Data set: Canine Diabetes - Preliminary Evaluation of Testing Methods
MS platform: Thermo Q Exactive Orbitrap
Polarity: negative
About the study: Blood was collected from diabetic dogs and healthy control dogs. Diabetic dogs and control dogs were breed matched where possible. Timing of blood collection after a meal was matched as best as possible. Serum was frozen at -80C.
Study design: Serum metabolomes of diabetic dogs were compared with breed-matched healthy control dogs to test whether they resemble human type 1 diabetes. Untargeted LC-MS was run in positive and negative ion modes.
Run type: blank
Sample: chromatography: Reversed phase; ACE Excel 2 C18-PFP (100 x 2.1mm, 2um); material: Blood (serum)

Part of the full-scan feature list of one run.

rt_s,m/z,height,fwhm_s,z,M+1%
584,122.0362,6.3e4,1,-,-
584,107.0361,5.2e4,1,-,-
584,163.0625,3.8e4,1,-,-
585,82.9536,4.6e4,88,-,-
586,192.9284,8.4e4,38,-,-
587,109.0407,1.5e5,2,-,-
587,140.9862,1.3e5,129,-,-
587,136.0517,1.0e5,2,-,-
587,122.0361,9.8e4,2,-,-
587,107.0361,8.0e4,2,-,-
587,110.0359,7.9e4,2,-,-
587,107.0250,7.3e4,1,-,-
587,163.0626,5.8e4,2,-,-
587,125.0356,5.5e4,2,-,-
587,108.0202,5.4e4,2,-,-
587,134.0361,4.9e4,2,-,-
587,131.0360,4.7e4,2,-,-
587,140.0466,4.6e4,1,-,-
587,148.0516,4.1e4,2,-,-
587,152.0466,3.9e4,1,-,-
587,127.0513,3.1e4,1,-,-
587,82.0294,3.1e4,1,-,-
587,273.1343,5.7e4,2,1,12
588,93.0074,8.8e4,3,-,-
588,245.1393,4.5e4,3,-,-
589,92.9276,7.2e4,4,-,-
589,127.0764,4.2e4,7,-,-
589,213.1131,3.0e4,3,-,-
590,164.0466,3.3e4,2,-,-
590,88.0036,1.0e5,3,-,-
590,98.0245,7.3e4,15,-,-
591,122.0361,1.2e5,2,-,-
591,163.0626,6.9e4,2,-,-
591,148.0516,5.9e4,2,-,-
591,152.0466,5.1e4,2,-,-
591,107.0442,4.8e4,2,-,-
591,121.0520,3.8e4,2,-,-
591,121.0408,3.4e4,2,-,-
591,133.0520,3.3e4,2,-,-
591,149.0468,3.3e4,2,-,-
591,223.0951,1.5e5,2,1,10
591,231.9316,5.7e4,89,-,-
592,180.8996,1.1e5,88,-,-
592,257.1394,4.0e4,5,-,-
593,343.2124,1.5e5,3,-,-
593,88.0036,1.1e5,2,-,-
593,122.0361,1.4e5,2,-,-
593,163.0625,6.6e4,2,-,-
593,131.0361,6.5e4,2,-,-
593,148.0516,6.5e4,2,-,-
593,152.0466,5.6e4,2,-,-
593,140.0466,5.3e4,2,-,-
593,127.0513,4.1e4,2,-,-
593,149.0469,4.0e4,2,-,-
593,164.0467,3.1e4,2,-,-
593,150.0672,3.1e4,2,-,-
593,189.9315,3.7e4,34,-,-
594,98.0245,7.5e4,3,-,-
594,228.9937,6.9e4,28,-,-
594,92.9276,6.7e4,8,-,-
594,102.9488,5.7e4,88,-,-
595,148.9189,3.4e4,45,-,-
596,98.0244,6.6e4,2,-,-
596,123.0565,3.3e4,5,-,-
596,344.2161,3.3e4,2,-,-
597,194.9243,3.8e4,32,-,-
597,185.0818,3.2e4,6,-,-
597,146.9234,8.7e4,47,-,-
597,91.0296,4.0e4,24,-,-
597,213.0556,4.0e4,2,-,-
598,199.0081,1.3e5,3,-,-
598,241.1080,1.2e5,3,1,14
598,277.0241,1.0e5,2,-,-
598,305.0880,9.6e4,2,1,16
598,97.0590,4.6e4,2,-,-
598,209.0368,2.9e5,3,1,9
598,109.0406,2.6e5,6,-,-
598,226.0270,1.9e5,3,1,8
598,120.0569,8.3e4,6,-,-
598,133.0520,5.0e4,2,-,-
598,164.0466,4.0e4,4,-,-
598,201.0053,3.6e4,2,-,-
598,239.0922,3.4e4,3,-,-
598,156.9754,3.2e4,5,-,-
598,138.0673,3.1e4,4,-,-
598,99.0197,3.1e4,5,-,-
598,273.1348,3.9e4,2,-,-
599,205.0118,3.1e4,1,-,-
599,444.1577,7.4e4,1,-,-
599,155.0714,5.9e4,5,-,-
599,484.0821,4.8e4,1,-,-
599,145.0520,1.5e5,1,-,-
599,124.0516,8.5e4,6,-,-
599,113.0355,7.6e4,6,-,-
599,111.0199,7.3e4,6,-,-
599,132.0569,6.6e4,2,-,-
599,121.0520,5.9e4,4,-,-
599,133.0520,5.8e4,1,-,-
599,117.0199,5.5e4,2,-,-
599,175.0619,5.2e4,1,-,-
599,150.0673,5.2e4,2,-,-
599,406.0657,4.9e4,2,-,-
599,121.0408,4.8e4,1,-,-
599,155.0461,3.7e4,3,-,-
599,166.0622,3.5e4,6,-,-
599,143.0360,3.4e4,12,-,-
599,154.0621,3.0e4,2,-,-
599,206.3553,1.0e5,2,-,-
599,280.6096,7.2e4,2,-,-
599,400.0484,7.1e4,4,-,-
599,412.0812,3.8e4,1,-,-
600,164.8362,2.4e5,2,-,-
600,205.7358,1.1e5,2,-,-
600,400.0777,9.2e4,3,-,-
600,158.8466,6.3e4,1,-,-
600,350.1115,1.4e5,3,-,-
600,651.1412,1.0e5,2,1,27
600,386.0626,3.3e4,2,-,-
600,651.2154,1.0e5,3,-,-
600,599.2013,8.3e4,1,-,-
600,148.0516,1.4e5,2,-,-
600,152.0466,1.2e5,2,-,-
600,134.0610,8.2e4,2,-,-
600,661.1705,6.8e4,2,-,-
600,279.1100,3.3e4,2,-,-
601,340.0745,1.9e5,4,1,15
601,125.0357,1.2e5,4,-,-
601,100.0034,1.1e5,1,-,-
601,364.1638,1.0e5,3,-,-
601,98.9955,9.2e4,2,-,-
601,896.2912,7.6e4,2,1,40
601,162.0316,3.1e4,2,-,-
601,317.0997,2.5e5,2,-,-
601,365.0962,2.5e5,3,-,-
601,376.1067,1.6e5,3,-,-
601,426.0487,1.5e5,4,1,20
601,339.0813,1.1e5,4,-,-
601,394.1104,6.5e4,3,-,-
601,228.1602,3.0e5,2,-,-
601,407.9880,2.1e5,2,1,23
601,193.0902,5.8e4,5,-,-
601,364.0797,4.8e4,1,-,-
601,713.1831,5.5e4,1,-,-
601,170.8332,3.8e4,2,-,-
602,478.0640,1.4e5,4,-,-
602,600.2571,1.1e5,2,1,36
602,484.0816,5.5e4,1,-,-
602,448.0308,3.5e4,4,-,-
602,622.2391,6.3e4,1,-,-
602,406.0654,5.4e4,2,-,-
602,377.0887,4.0e4,2,-,-
602,387.1174,1.9e5,2,1,22
602,152.9785,6.8e4,43,-,-
602,137.0357,4.7e4,72,-,-
602,126.0309,4.4e4,42,-,-
602,455.1055,3.7e4,2,-,-
602,209.0367,3.7e4,3,-,-
602,171.1028,3.6e4,3,-,-
602,449.0882,3.3e4,2,-,-
602,243.1598,3.0e4,2,-,-
602,211.0974,5.1e4,2,-,-
602,84.0086,4.8e4,34,-,-
603,98.0245,7.5e4,13,-,-
603,260.1137,7.3e4,2,-,-
603,186.0407,5.1e4,2,-,-
603,154.9741,4.3e4,47,-,-
604,347.2436,2.6e5,2,1,18
604,300.9020,3.7e4,50,-,-
604,269.1394,3.2e4,2,-,-
605,361.1403,1.2e5,2,1,22
605,178.9489,1.1e5,83,-,-
605,253.1079,5.0e4,4,-,-
605,176.9520,3.8e4,83,-,-
605,226.9660,3.1e4,50,-,-
606,158.9785,1.7e5,83,-,-
606,304.9139,1.1e5,51,-,-
608,75.0082,4.6e4,82,-,-
608,99.0197,3.6e4,49,-,-
608,90.0095,3.2e4,7,-,-
608,309.1011,3.2e4,5,-,-
608,186.0407,5.1e4,2,-,-
608,378.9182,4.8e4,50,-,-
608,260.1137,4.7e4,2,-,-
608,257.1393,3.5e4,2,-,-
608,234.9114,3.2e4,50,-,-
609,143.0354,7.1e4,3,-,-
609,232.9145,8.8e4,50,-,-
609,226.9276,3.2e4,51,-,-
611,310.9308,1.2e5,82,-,-
611,154.8986,4.4e4,50,-,-
611,269.1394,3.8e4,2,-,-
612,533.1296,5.8e4,2,1,29
612,134.0361,1.0e5,72,-,-
613,175.9594,1.6e5,83,-,-
614,215.1286,1.1e5,2,1,13
614,141.0306,4.8e4,56,-,-
614,347.2437,2.0e5,2,1,22
615,181.0871,3.3e4,3,-,-
615,156.8954,3.2e4,50,-,-
615,92.0250,2.6e5,120,-,-
